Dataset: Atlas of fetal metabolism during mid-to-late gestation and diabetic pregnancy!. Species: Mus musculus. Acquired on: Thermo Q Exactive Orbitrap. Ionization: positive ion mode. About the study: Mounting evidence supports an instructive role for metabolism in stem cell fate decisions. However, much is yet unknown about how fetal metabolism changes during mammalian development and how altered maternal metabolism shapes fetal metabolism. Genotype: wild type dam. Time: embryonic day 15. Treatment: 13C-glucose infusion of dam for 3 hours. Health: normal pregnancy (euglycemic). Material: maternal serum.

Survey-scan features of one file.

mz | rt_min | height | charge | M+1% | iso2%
210.212 | 3.85 | 9.3e4 | - | - | -
395.336 | 3.85 | 8.6e4 | 1 | 25 | -
115.086 | 3.85 | 7.1e4 | - | - | -
383.216 | 3.85 | 4.4e4 | - | - | -
352.196 | 3.85 | 4.1e4 | - | - | -
208.190 | 3.85 | 3.7e4 | - | - | -
333.176 | 3.85 | 3.2e4 | - | - | -
211.996 | 3.85 | 2.7e4 | - | - | -
372.111 | 3.85 | 1.8e4 | - | - | -
325.153 | 3.90 | 3.4e5 | 1 | 14 | -
115.063 | 3.90 | 2.8e5 | - | - | -
158.064 | 3.90 | 1.0e5 | - | - | -
136.048 | 3.90 | 9.2e4 | - | - | -
279.130 | 3.90 | 8.0e4 | - | - | -
158.097 | 3.90 | 5.6e4 | - | - | -
158.109 | 3.90 | 3.3e4 | - | - | -
294.111 | 3.90 | 3.0e4 | - | - | -
411.172 | 3.90 | 2.9e4 | - | - | -
181.085 | 3.90 | 2.8e4 | - | - | -
258.133 | 3.90 | 2.6e4 | - | - | -
318.190 | 3.90 | 2.2e4 | - | - | -
332.184 | 3.90 | 2.1e4 | - | - | -
114.055 | 3.95 | 4.5e5 | 1 | 6 | -
166.107 | 3.95 | 4.1e5 | 1 | 9 | -
181.052 | 3.95 | 3.6e5 | 1 | 11 | 7
114.052 | 3.95 | 2.6e5 | 1 | 11 | -
149.080 | 3.95 | 1.9e5 | - | - | -
199.156 | 3.95 | 1.5e5 | 2 | 27 | -
114.062 | 3.95 | 1.2e5 | - | - | -
339.139 | 3.95 | 1.1e5 | - | - | -
185.057 | 3.95 | 9.2e4 | - | - | -
114.050 | 3.95 | 8.6e4 | - | - | -
114.074 | 3.95 | 5.8e4 | - | - | -
413.122 | 3.95 | 5.2e4 | - | - | -
214.050 | 3.95 | 3.9e4 | - | - | -
210.153 | 3.95 | 3.4e4 | - | - | -
401.100 | 3.95 | 2.3e4 | - | - | -
152.056 | 3.95 | 2.0e4 | - | - | -
148.133 | 4.01 | 3.1e5 | - | - | -
114.098 | 4.01 | 2.0e5 | - | - | -
138.055 | 4.01 | 1.7e5 | - | - | -
143.118 | 4.01 | 1.5e5 | - | - | -
200.237 | 4.01 | 1.4e5 | - | - | -
158.124 | 4.01 | 7.7e4 | - | - | -
166.076 | 4.01 | 6.8e4 | - | - | -
212.086 | 4.01 | 6.5e4 | - | - | -
166.056 | 4.01 | 6.3e4 | - | - | -
237.086 | 4.01 | 6.1e4 | - | - | -
113.060 | 4.01 | 5.1e4 | - | - | -
228.122 | 4.01 | 5.0e4 | - | - | -
314.158 | 4.01 | 4.4e4 | - | - | -
152.037 | 4.01 | 4.2e4 | - | - | -
196.127 | 4.01 | 4.0e4 | - | - | -
355.092 | 4.01 | 3.9e4 | - | - | -
203.138 | 4.01 | 3.8e4 | - | - | -
134.072 | 4.01 | 3.8e4 | - | - | -
175.107 | 4.01 | 3.8e4 | - | - | -
333.110 | 4.01 | 3.7e4 | - | - | -
544.173 | 4.01 | 3.6e4 | - | - | -
91.054 | 4.01 | 3.6e4 | - | - | -
234.982 | 4.01 | 3.2e4 | - | - | -
282.163 | 4.01 | 3.1e4 | - | - | -
174.058 | 4.01 | 3.0e4 | - | - | -
206.066 | 4.01 | 1.8e4 | - | - | -
377.173 | 4.06 | 4.7e5 | 1 | 17 | 4
226.081 | 4.06 | 3.8e5 | 1 | 14 | -
300.174 | 4.06 | 3.3e5 | 1 | 9 | -
331.164 | 4.06 | 3.3e5 | 1 | 25 | -
167.083 | 4.06 | 1.5e5 | - | - | -
103.054 | 4.06 | 1.3e5 | - | - | -
149.059 | 4.06 | 1.2e5 | - | - | -
188.067 | 4.06 | 1.2e5 | - | - | -
346.130 | 4.06 | 1.0e5 | - | - | -
652.374 | 4.06 | 9.7e4 | 1 | 44 | -
210.144 | 4.06 | 9.4e4 | - | - | -
425.224 | 4.06 | 9.4e4 | - | - | -
186.112 | 4.06 | 9.1e4 | - | - | -
213.134 | 4.06 | 8.7e4 | - | - | -
131.049 | 4.06 | 8.5e4 | - | - | -
212.012 | 4.06 | 8.1e4 | - | - | -
212.105 | 4.06 | 7.5e4 | - | - | -
117.102 | 4.06 | 7.0e4 | - | - | -
174.076 | 4.06 | 6.3e4 | - | - | -
350.135 | 4.06 | 6.2e4 | - | - | -
158.123 | 4.06 | 6.1e4 | - | - | -
276.143 | 4.06 | 5.8e4 | - | - | -
447.357 | 4.06 | 5.7e4 | - | - | -
190.086 | 4.06 | 5.3e4 | - | - | -
147.112 | 4.06 | 4.6e4 | - | - | -
244.062 | 4.06 | 4.2e4 | - | - | -
336.191 | 4.06 | 4.0e4 | - | - | -
215.093 | 4.06 | 3.8e4 | - | - | -
299.170 | 4.06 | 3.6e4 | - | - | -
77.038 | 4.06 | 3.5e4 | - | - | -
163.042 | 4.06 | 2.9e4 | - | - | -
158.126 | 4.06 | 2.8e4 | - | - | -
170.092 | 4.06 | 2.7e4 | - | - | -
100.112 | 4.06 | 2.7e4 | - | - | -
269.148 | 4.06 | 2.5e4 | - | - | -
322.101 | 4.06 | 2.2e4 | - | - | -
114.055 | 4.11 | 4.3e5 | 1 | 6 | -
166.142 | 4.11 | 3.4e5 | - | - | -
166.110 | 4.11 | 3.3e5 | 1 | 11 | -
338.086 | 4.11 | 3.1e5 | 1 | 32 | 17
247.166 | 4.11 | 2.9e5 | - | - | -
298.113 | 4.11 | 2.7e5 | 1 | 13 | -
166.064 | 4.11 | 2.0e5 | 1 | 18 | 11
404.217 | 4.11 | 1.5e5 | 1 | 26 | -
344.106 | 4.11 | 1.4e5 | - | - | -
419.204 | 4.11 | 1.2e5 | 1 | 42 | -
158.139 | 4.11 | 1.1e5 | - | - | -
301.138 | 4.11 | 9.4e4 | - | - | -
241.106 | 4.11 | 9.1e4 | - | - | -
211.128 | 4.11 | 8.8e4 | - | - | -
212.084 | 4.11 | 7.8e4 | - | - | -
158.169 | 4.11 | 7.5e4 | - | - | -
120.065 | 4.11 | 7.0e4 | - | - | -
118.065 | 4.11 | 6.8e4 | - | - | -
354.191 | 4.11 | 6.0e4 | - | - | -
166.097 | 4.11 | 5.3e4 | - | - | -
120.095 | 4.11 | 5.2e4 | - | - | -
472.180 | 4.11 | 5.1e4 | - | - | -
120.045 | 4.11 | 4.4e4 | - | - | -
120.115 | 4.11 | 3.8e4 | - | - | -
327.154 | 4.11 | 3.6e4 | - | - | -
212.073 | 4.11 | 3.3e4 | - | - | -
195.087 | 4.11 | 3.2e4 | - | - | -
297.163 | 4.11 | 3.1e4 | - | - | -
343.102 | 4.11 | 3.0e4 | - | - | -
324.127 | 4.11 | 2.7e4 | - | - | -
158.103 | 4.11 | 2.4e4 | - | - | -
171.062 | 4.11 | 1.5e4 | - | - | -
302.159 | 4.16 | 1.1e5 | - | - | -
446.217 | 4.16 | 9.2e4 | - | - | -
258.080 | 4.16 | 8.5e4 | - | - | -
341.096 | 4.16 | 7.2e4 | - | - | -
200.092 | 4.16 | 7.0e4 | - | - | -
316.136 | 4.16 | 4.4e4 | - | - | -
406.132 | 4.16 | 4.2e4 | - | - | -
184.117 | 4.16 | 2.8e4 | - | - | -
310.165 | 4.16 | 2.6e4 | - | - | -
257.084 | 4.16 | 2.1e4 | - | - | -
119.070 | 4.21 | 2.7e5 | - | - | -
298.166 | 4.21 | 1.1e5 | - | - | -
252.124 | 4.21 | 1.0e5 | 1 | 28 | -
281.139 | 4.21 | 1.0e5 | - | - | -
159.062 | 4.21 | 7.9e4 | - | - | -
101.060 | 4.21 | 7.0e4 | - | - | -
183.068 | 4.21 | 3.9e4 | - | - | -
207.039 | 4.21 | 1.9e4 | - | - | -
88.098 | 4.26 | 1.9e5 | - | - | -
88.055 | 4.26 | 1.8e5 | - | - | -
254.140 | 4.26 | 1.6e5 | - | - | -
88.079 | 4.26 | 1.4e5 | - | - | -
299.162 | 4.26 | 1.2e5 | - | - | -
144.094 | 4.26 | 7.6e4 | - | - | -
114.035 | 4.26 | 6.6e4 | - | - | -
227.138 | 4.26 | 5.1e4 | - | - | -
237.113 | 4.26 | 5.1e4 | - | - | -
208.098 | 4.26 | 4.7e4 | - | - | -
178.086 | 4.26 | 4.5e4 | - | - | -
88.072 | 4.26 | 4.5e4 | - | - | -
253.143 | 4.26 | 3.7e4 | - | - | -
330.058 | 4.26 | 3.3e4 | - | - | -
342.099 | 4.26 | 3.2e4 | - | - | -
247.092 | 4.26 | 2.9e4 | - | - | -
137.123 | 4.26 | 2.6e4 | - | - | -
262.164 | 4.32 | 1.6e5 | - | - | -
252.053 | 4.32 | 1.1e5 | - | - | -
412.233 | 4.32 | 8.7e4 | - | - | -
368.207 | 4.32 | 8.0e4 | - | - | -
148.096 | 4.32 | 7.6e4 | - | - | -
255.133 | 4.32 | 6.2e4 | - | - | -
372.147 | 4.32 | 6.1e4 | - | - | -
89.073 | 4.32 | 6.1e4 | - | - | -
269.073 | 4.32 | 5.4e4 | - | - | -
175.071 | 4.32 | 5.2e4 | - | - | -
326.206 | 4.32 | 5.1e4 | - | - | -
302.124 | 4.32 | 5.0e4 | - | - | -
164.037 | 4.32 | 4.7e4 | - | - | -
366.191 | 4.32 | 4.2e4 | - | - | -
372.241 | 4.32 | 4.0e4 | - | - | -
382.199 | 4.32 | 3.5e4 | - | - | -
144.112 | 4.32 | 3.3e4 | - | - | -
158.066 | 4.32 | 3.1e4 | - | - | -
137.098 | 4.32 | 3.1e4 | - | - | -
322.156 | 4.32 | 2.9e4 | - | - | -
124.097 | 4.32 | 2.6e4 | - | - | -
366.088 | 4.32 | 2.6e4 | - | - | -
184.058 | 4.32 | 2.4e4 | - | - | -
137.045 | 4.37 | 3.9e5 | 1 | 6 | -
76.076 | 4.37 | 3.9e5 | - | - | -
132.060 | 4.37 | 2.7e5 | 1 | 17 | -
212.111 | 4.37 | 2.4e5 | - | - | -
144.120 | 4.37 | 2.3e5 | - | - | -
268.174 | 4.37 | 2.3e5 | - | - | -
144.096 | 4.37 | 1.6e5 | - | - | -
144.097 | 4.37 | 1.5e5 | - | - | -
144.081 | 4.37 | 1.3e5 | - | - | -
144.147 | 4.37 | 1.2e5 | - | - | -
88.085 | 4.37 | 1.2e5 | - | - | -
212.129 | 4.37 | 1.0e5 | - | - | -
145.099 | 4.37 | 8.4e4 | - | - | -
137.026 | 4.37 | 7.6e4 | - | - | -
194.048 | 4.37 | 6.9e4 | - | - | -
212.058 | 4.37 | 5.9e4 | - | - | -
312.146 | 4.37 | 5.4e4 | - | - | -
297.179 | 4.37 | 5.3e4 | - | - | -
140.070 | 4.37 | 4.2e4 | - | - | -
203.081 | 4.37 | 4.2e4 | - | - | -
438.195 | 4.37 | 4.0e4 | - | - | -
269.123 | 4.37 | 3.2e4 | - | - | -
233.112 | 4.37 | 2.7e4 | - | - | -
350.143 | 4.37 | 2.5e4 | - | - | -
343.188 | 4.43 | 4.4e5 | 1 | 19 | 7
132.106 | 4.43 | 3.6e5 | - | - | -
268.139 | 4.43 | 2.0e5 | - | - | -
326.180 | 4.43 | 1.8e5 | - | - | -
197.113 | 4.43 | 1.4e5 | - | - | -
118.050 | 4.43 | 1.3e5 | - | - | -
470.239 | 4.43 | 1.0e5 | - | - | -
232.128 | 4.43 | 1.0e5 | - | - | -
219.169 | 4.43 | 9.7e4 | - | - | -
258.094 | 4.43 | 7.4e4 | - | - | -
132.079 | 4.43 | 7.4e4 | - | - | -
360.067 | 4.43 | 6.6e4 | - | - | -
210.079 | 4.43 | 5.5e4 | - | - | -
293.169 | 4.43 | 5.0e4 | - | - | -
372.200 | 4.43 | 3.8e4 | - | - | -
176.065 | 4.43 | 3.6e4 | - | - | -
325.142 | 4.43 | 3.0e4 | - | - | -
186.087 | 4.43 | 2.8e4 | - | - | -
231.107 | 4.43 | 2.6e4 | - | - | -
370.232 | 4.48 | 2.7e5 | 1 | 20 | -
221.091 | 4.48 | 2.6e5 | 1 | 13 | -
144.083 | 4.48 | 2.2e5 | - | - | -
312.110 | 4.48 | 1.9e5 | - | - | -
341.155 | 4.48 | 1.3e5 | - | - | -
200.175 | 4.48 | 1.1e5 | - | - | -
271.139 | 4.48 | 8.7e4 | - | - | -
144.109 | 4.48 | 5.8e4 | - | - | -
120.102 | 4.48 | 4.1e4 | - | - | -
144.126 | 4.48 | 3.9e4 | - | - | -
268.120 | 4.48 | 3.4e4 | - | - | -
159.027 | 4.48 | 3.3e4 | - | - | -
528.243 | 4.48 | 2.9e4 | - | - | -
352.197 | 4.48 | 2.4e4 | - | - | -
84.081 | 4.48 | 2.2e4 | - | - | -
75.031 | 4.48 | 2.1e4 | - | - | -
231.073 | 4.54 | 1.9e5 | - | - | -
144.056 | 4.54 | 1.8e5 | - | - | -
342.310 | 4.54 | 1.6e5 | 1 | 24 | -
267.133 | 4.54 | 1.4e5 | - | - | -
192.065 | 4.54 | 1.3e5 | - | - | -
132.094 | 4.54 | 1.2e5 | - | - | -
87.100 | 4.54 | 1.2e5 | - | - | -
132.113 | 4.54 | 1.1e5 | - | - | -
413.372 | 4.54 | 1.1e5 | - | - | -
168.076 | 4.54 | 9.3e4 | - | - | -
455.187 | 4.54 | 8.9e4 | - | - | -
117.139 | 4.54 | 7.9e4 | - | - | -
420.178 | 4.54 | 7.3e4 | - | - | -
263.196 | 4.54 | 6.5e4 | - | - | -
145.049 | 4.54 | 6.4e4 | - | - | -
241.079 | 4.54 | 6.3e4 | - | - | -
439.183 | 4.54 | 5.8e4 | - | - | -
261.120 | 4.54 | 4.2e4 | - | - | -
144.124 | 4.54 | 4.1e4 | - | - | -
247.047 | 4.54 | 3.2e4 | - | - | -
395.085 | 4.54 | 3.2e4 | - | - | -
302.206 | 4.54 | 2.8e4 | - | - | -
144.148 | 4.59 | 1.8e5 | - | - | -
132.122 | 4.59 | 1.5e5 | - | - | -
121.086 | 4.59 | 1.4e5 | - | - | -
121.108 | 4.59 | 1.4e5 | - | - | -
205.120 | 4.59 | 1.3e5 | - | - | -
118.098 | 4.59 | 1.3e5 | - | - | -
85.028 | 4.59 | 1.1e5 | - | - | -
618.389 | 4.59 | 1.1e5 | 1 | 35 | -
321.041 | 4.59 | 7.4e4 | - | - | -
161.092 | 4.59 | 6.9e4 | - | - | -
430.153 | 4.59 | 6.7e4 | - | - | -
121.076 | 4.59 | 5.4e4 | - | - | -
205.157 | 4.59 | 5.3e4 | - | - | -
144.079 | 4.59 | 5.1e4 | - | - | -
136.075 | 4.59 | 4.0e4 | - | - | -
340.295 | 4.59 | 3.8e4 | - | - | -
121.090 | 4.59 | 3.5e4 | - | - | -
144.114 | 4.59 | 3.3e4 | - | - | -
221.103 | 4.59 | 2.9e4 | - | - | -
86.105 | 4.59 | 2.8e4 | - | - | -
532.127 | 4.59 | 2.6e4 | - | - | -
86.118 | 4.59 | 2.5e4 | - | - | -
515.314 | 4.59 | 2.5e4 | - | - | -
240.108 | 4.59 | 2.4e4 | - | - | -
204.092 | 4.64 | 4.0e5 | 1 | 10 | -
204.115 | 4.64 | 2.5e5 | - | - | -
132.081 | 4.64 | 2.1e5 | - | - | -
102.066 | 4.64 | 1.9e5 | - | - | -
132.091 | 4.64 | 1.7e5 | - | - | -
204.082 | 4.64 | 1.5e5 | - | - | -
204.135 | 4.64 | 1.5e5 | - | - | -
204.102 | 4.64 | 1.5e5 | - | - | -
132.111 | 4.64 | 1.3e5 | - | - | -
144.055 | 4.64 | 1.2e5 | - | - | -
204.159 | 4.64 | 1.1e5 | - | - | -
204.141 | 4.64 | 1.1e5 | - | - | -
204.145 | 4.64 | 7.4e4 | - | - | -
399.017 | 4.64 | 6.9e4 | - | - | -
152.070 | 4.64 | 6.9e4 | - | - | -
144.089 | 4.64 | 4.9e4 | - | - | -
120.077 | 4.64 | 4.4e4 | - | - | -
508.129 | 4.64 | 4.1e4 | - | - | -
179.004 | 4.64 | 3.6e4 | - | - | -
400.144 | 4.64 | 3.6e4 | - | - | -
195.122 | 4.64 | 3.5e4 | - | - | -
610.104 | 4.64 | 3.3e4 | - | - | -
307.092 | 4.64 | 3.2e4 | - | - | -
244.088 | 4.64 | 2.4e4 | - | - | -
110.071 | 4.64 | 2.2e4 | - | - | -
132.097 | 4.69 | 3.5e5 | - | - | -
118.081 | 4.69 | 3.0e5 | - | - | -
118.102 | 4.69 | 2.9e5 | - | - | -
122.069 | 4.69 | 1.8e5 | - | - | -
121.036 | 4.69 | 1.4e5 | - | - | -
204.150 | 4.69 | 1.4e5 | - | - | -
201.195 | 4.69 | 1.4e5 | - | - | -
193.094 | 4.69 | 1.2e5 | - | - | -
132.110 | 4.69 | 1.1e5 | - | - | -
121.087 | 4.69 | 1.0e5 | - | - | -
204.138 | 4.69 | 9.0e4 | - | - | -
121.068 | 4.69 | 8.5e4 | - | - | -
222.107 | 4.69 | 6.8e4 | - | - | -
469.179 | 4.69 | 5.9e4 | - | - | -
231.144 | 4.69 | 5.4e4 | - | - | -
144.117 | 4.69 | 3.9e4 | - | - | -
318.190 | 4.69 | 2.8e4 | - | - | -
204.198 | 4.75 | 3.4e5 | 1 | 11 | -
250.050 | 4.75 | 1.6e5 | - | - | -
219.097 | 4.75 | 1.5e5 | 1 | 22 | -
121.106 | 4.75 | 1.4e5 | - | - | -
121.057 | 4.75 | 1.3e5 | - | - | -
514.310 | 4.75 | 7.5e4 | - | - | -
334.092 | 4.75 | 6.3e4 | - | - | -
350.190 | 4.75 | 5.3e4 | - | - | -
176.139 | 4.75 | 4.9e4 | - | - | -
204.098 | 4.75 | 4.4e4 | - | - | -
319.053 | 4.75 | 3.9e4 | - | - | -
90.092 | 4.75 | 3.0e4 | - | - | -
119.083 | 4.80 | 3.4e5 | - | - | -
118.077 | 4.80 | 2.2e5 | - | - | -
306.165 | 4.80 | 5.7e4 | - | - | -
193.154 | 4.80 | 4.9e4 | - | - | -
131.089 | 4.80 | 4.5e4 | - | - | -
107.967 | 4.80 | 3.7e4 | - | - | -
444.235 | 4.80 | 2.8e4 | - | - | -
74.061 | 4.80 | 2.4e4 | - | - | -
190.082 | 4.80 | 2.3e4 | - | - | -
118.099 | 4.85 | 3.5e5 | 1 | 9 | 34
280.138 | 4.85 | 2.7e5 | - | - | -
164.091 | 4.85 | 2.2e5 | - | - | -
235.164 | 4.85 | 2.0e5 | - | - | -
118.104 | 4.85 | 1.8e5 | 1 | 17 | -
747.267 | 4.85 | 7.1e4 | 1 | 72 | -
313.113 | 4.85 | 4.4e4 | - | - | -
323.190 | 4.85 | 4.3e4 | - | - | -
413.140 | 4.85 | 4.3e4 | - | - | -
269.087 | 4.85 | 2.7e4 | - | - | -
288.190 | 4.85 | 2.1e4 | - | - | -
211.068 | 4.91 | 4.2e5 | 1 | 19 | 18
204.047 | 4.91 | 1.3e5 | - | - | -
192.096 | 4.91 | 1.1e5 | - | - | -
262.128 | 4.91 | 6.2e4 | - | - | -
340.112 | 4.91 | 4.0e4 | - | - | -
184.063 | 4.91 | 3.8e4 | - | - | -
445.163 | 4.91 | 3.5e4 | - | - | -
118.090 | 4.96 | 4.8e5 | - | - | -
338.136 | 4.96 | 2.8e5 | 1 | 28 | 24
361.145 | 4.96 | 2.1e5 | - | - | -
130.050 | 4.96 | 2.1e5 | 1 | 16 | -
118.093 | 4.96 | 1.4e5 | - | - | -
118.095 | 4.96 | 1.3e5 | - | - | -
187.107 | 4.96 | 7.3e4 | - | - | -
227.042 | 4.96 | 7.1e4 | - | - | -
388.188 | 4.96 | 7.1e4 | - | - | -
302.120 | 4.96 | 5.2e4 | - | - | -
219.174 | 4.96 | 4.2e4 | - | - | -
319.114 | 4.96 | 3.7e4 | - | - | -
308.140 | 4.96 | 3.0e4 | - | - | -
243.052 | 5.01 | 3.1e5 | - | - | -
104.053 | 5.01 | 2.7e5 | - | - | -
150.037 | 5.01 | 2.2e5 | - | - | -
150.053 | 5.01 | 1.3e5 | - | - | -
676.206 | 5.01 | 1.2e5 | 1 | 40 | -
431.167 | 5.01 | 1.1e5 | - | - | -
134.158 | 5.01 | 1.0e5 | - | - | -
354.146 | 5.01 | 9.2e4 | - | - | -
375.201 | 5.01 | 7.6e4 | - | - | -
205.105 | 5.01 | 7.5e4 | - | - | -
155.044 | 5.01 | 6.9e4 | - | - | -
